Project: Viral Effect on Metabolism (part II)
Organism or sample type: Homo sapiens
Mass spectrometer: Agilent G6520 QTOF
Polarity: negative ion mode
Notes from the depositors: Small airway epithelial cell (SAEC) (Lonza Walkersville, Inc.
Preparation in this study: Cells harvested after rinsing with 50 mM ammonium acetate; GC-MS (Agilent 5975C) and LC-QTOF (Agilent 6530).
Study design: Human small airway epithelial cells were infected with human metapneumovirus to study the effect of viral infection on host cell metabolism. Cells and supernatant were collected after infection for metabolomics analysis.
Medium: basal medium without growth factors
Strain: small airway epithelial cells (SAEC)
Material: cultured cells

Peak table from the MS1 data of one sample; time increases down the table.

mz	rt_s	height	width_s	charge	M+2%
194.938	1883	1.6e3	18	-	-
271.014	1883	9.7e2	7	-	-
271.020	1885	1.2e3	24	-	-
969.000	1886	9.2e2	68	-	-
461.289	1888	9.2e2	21	-	-
210.928	1889	1.7e3	67	-	-
263.100	1889	1.1e3	13	-	-
263.044	1890	1.8e3	5	-	-
352.035	1890	9.3e2	20	-	-
230.990	1892	3.1e3	78	-	-
235.182	1892	1.9e3	12	-	-
334.142	1892	9.8e2	43	-	-
135.971	1894	1.5e3	51	-	-
447.271	1896	1.2e3	102	-	-
194.059	1896	9.5e2	21	-	-
209.070	1897	3.0e3	9	-	-
269.247	1897	1.1e3	109	-	-
448.265	1897	9.5e2	20	-	-
473.285	1897	9.2e2	17	-	-
196.996	1898	1.2e3	53	-	-
307.010	1899	1.7e3	10	-	-
480.969	1900	1.3e3	47	-	-
183.006	1900	1.1e3	12	-	-
232.997	1900	9.5e2	9	-	-
248.051	1901	1.5e3	30	-	-
156.952	1901	1.2e3	17	-	-
262.071	1902	1.3e3	7	-	-
311.170	1903	1.1e3	12	-	-
138.019	1903	9.5e2	35	-	-
327.013	1904	1.8e3	12	1	-
312.986	1904	1.4e3	35	-	-
194.983	1905	9.5e2	22	-	-
352.036	1905	9.3e2	26	-	-
288.910	1907	1.1e3	32	-	-
211.065	1908	1.3e3	49	-	-
365.264	1908	1.0e3	9	-	-
195.035	1911	1.1e3	34	-	-
156.948	1912	1.2e3	21	-	-
356.993	1912	9.7e2	59	-	-
997.014	1913	1.1e3	83	-	-
174.956	1915	1.5e3	21	-	-
194.056	1915	1.0e3	27	-	-
194.984	1916	9.5e2	54	-	-
248.048	1918	1.4e3	9	-	-
271.016	1918	1.1e3	7	-	-
276.046	1918	9.5e2	4	-	-
261.057	1919	1.6e3	236	-	-
156.954	1920	1.1e3	9	-	-
195.041	1920	9.2e2	11	-	-
311.168	1921	1.4e3	106	-	-
316.064	1921	9.5e2	69	-	-
365.109	1925	1.1e3	39	-	-
432.261	1925	1.0e3	18	-	-
275.107	1928	1.8e3	7	-	-
318.147	1928	1.2e3	150	-	-
255.027	1929	1.8e3	200	-	-
307.011	1929	1.7e3	73	-	-
210.926	1929	1.5e3	13	-	-
365.259	1929	1.1e3	24	-	-
174.955	1930	1.6e3	7	-	-
288.909	1930	1.2e3	52	-	-
156.949	1932	1.2e3	16	-	-
312.989	1932	1.0e3	5	-	-
297.151	1932	9.5e2	58	-	-
275.104	1933	1.7e3	23	-	-
253.071	1934	2.3e3	16	-	-
325.183	1934	1.5e3	67	-	-
231.024	1935	1.3e3	7	-	-
969.002	1935	1.2e3	94	-	-
194.936	1936	1.5e3	35	-	-
210.927	1936	1.3e3	11	-	-
271.017	1936	1.2e3	5	-	-
188.940	1936	1.1e3	87	-	-
155.947	1937	1.3e3	21	-	-
447.274	1937	1.1e3	10	-	-
250.033	1940	1.2e3	17	-	-
233.924	1940	1.1e3	41	-	-
344.993	1943	1.1e3	30	-	-
265.033	1944	9.3e2	12	-	-
248.049	1945	1.6e3	29	-	-
291.101	1945	1.1e3	27	-	-
365.109	1946	1.2e3	53	-	-
414.253	1946	9.8e2	29	-	-
344.987	1947	1.3e3	11	-	-
204.913	1948	1.1e3	172	-	-
581.370	1949	1.2e3	10	-	-
230.989	1952	2.7e3	55	-	-
258.921	1953	1.4e3	45	-	-
286.102	1955	1.6e3	101	-	-
129.092	1957	1.3e3	185	-	-
275.106	1958	1.8e3	67	-	-
269.043	1958	1.3e3	79	-	-
234.924	1958	9.3e2	20	-	-
194.937	1959	1.3e3	17	-	-
156.952	1960	1.3e3	40	-	-
327.015	1961	2.0e3	159	-	-
211.065	1962	1.6e3	61	-	-
248.048	1963	1.6e3	15	-	-
344.989	1964	1.1e3	18	-	-
318.148	1964	1.1e3	86	-	-
448.264	1964	9.5e2	82	-	-
233.922	1965	1.2e3	18	-	-
530.964	1965	9.9e2	48	-	-
286.047	1965	9.4e2	103	-	-
341.030	1966	1.6e3	119	-	-
271.020	1967	1.4e3	6	-	-
116.999	1967	1.2e3	77	-	-
237.090	1967	1.1e3	94	-	-
347.012	1967	9.6e2	61	-	-
430.973	1968	1.6e3	78	-	-
194.933	1969	1.3e3	10	-	-
341.027	1969	1.3e3	13	1	-
174.957	1972	1.5e3	65	-	-
334.143	1972	9.9e2	110	-	-
345.089	1973	1.4e3	168	-	-
292.890	1974	1.2e3	57	-	-
383.118	1974	1.1e3	37	-	-
263.041	1975	2.4e3	62	-	-
220.065	1976	1.4e3	216	-	-
432.264	1976	1.1e3	47	-	-
276.049	1976	9.3e2	30	-	-
232.998	1977	1.2e3	8	-	-
312.986	1977	1.0e3	4	-	-
176.926	1977	9.2e2	10	-	-
432.260	1980	9.5e2	17	-	-
196.997	1981	1.0e3	24	-	-
194.937	1982	1.3e3	19	-	-
344.994	1982	9.5e2	8	-	-
271.018	1983	1.1e3	17	-	-
248.048	1984	1.5e3	15	-	-
312.987	1984	1.1e3	25	-	-
287.100	1984	9.3e2	19	-	-
186.974	1986	1.0e3	85	-	-
434.286	1987	9.3e2	23	-	-
288.912	1988	1.1e3	17	-	-
132.996	1990	1.6e3	263	-	-
211.063	1992	1.4e3	10	-	-
407.275	1992	1.2e3	18	-	-
432.264	1992	1.1e3	24	-	-
316.062	1992	9.4e2	49	-	-
365.109	1993	1.2e3	28	-	-
194.985	1994	9.4e2	29	-	-
253.217	1995	2.2e3	77	-	-
263.102	1995	9.8e2	17	-	-
244.983	1996	9.5e2	13	-	-
248.052	1997	1.4e3	26	-	-
194.933	1997	1.2e3	7	-	-
365.256	1999	1.1e3	14	-	-
291.102	2000	9.6e2	12	-	-
432.261	2000	9.6e2	9	-	-
269.246	2000	9.2e2	18	-	-
307.009	2001	1.5e3	16	-	-
419.242	2001	9.8e2	6	-	-
233.924	2002	9.5e2	107	-	-
194.987	2003	1.1e3	14	-	-
196.992	2004	9.7e2	19	-	-
234.048	2006	1.4e3	94	-	-
192.069	2008	1.2e3	191	-	-
275.105	2010	1.8e3	15	-	-
291.101	2010	1.3e3	10	-	-
276.050	2013	1.0e3	27	-	-
253.218	2014	1.8e3	11	-	-
210.926	2014	1.5e3	42	-	-
156.952	2014	1.1e3	26	-	-
447.272	2016	1.3e3	67	-	-
307.010	2016	1.3e3	9	-	-
344.988	2016	1.2e3	41	-	-
969.002	2016	1.0e3	63	-	-
215.036	2017	1.8e3	234	-	-
194.937	2019	1.5e3	22	-	-
291.098	2020	1.0e3	19	-	-
271.083	2021	2.1e3	117	-	-
271.016	2021	1.1e3	28	-	-
365.107	2021	1.1e3	11	-	-
414.253	2022	1.1e3	88	-	-
248.048	2024	1.3e3	15	-	-
432.262	2025	9.7e2	37	-	-
265.146	2026	1.5e3	11	-	-
183.007	2026	1.3e3	156	-	-
194.933	2027	1.5e3	13	-	-
288.907	2028	9.6e2	54	-	-
365.262	2029	1.2e3	101	-	-
263.040	2031	2.1e3	8	1	-
215.037	2032	1.4e3	13	-	-
312.987	2032	1.2e3	38	-	-
269.043	2032	1.2e3	53	-	-
480.968	2036	1.3e3	130	-	-
262.074	2038	1.5e3	160	-	-
199.170	2039	1.4e3	59	-	-
341.028	2039	1.4e3	31	-	-
138.019	2040	1.0e3	25	-	-
263.045	2041	1.9e3	20	-	-
194.936	2041	1.5e3	16	-	-
307.014	2041	1.3e3	13	-	-
269.042	2041	1.1e3	6	-	-
334.141	2041	1.1e3	16	-	-
271.018	2043	1.1e3	14	-	-
269.247	2044	1.0e3	77	-	-
248.048	2045	1.5e3	7	-	-
186.973	2045	1.3e3	53	-	-
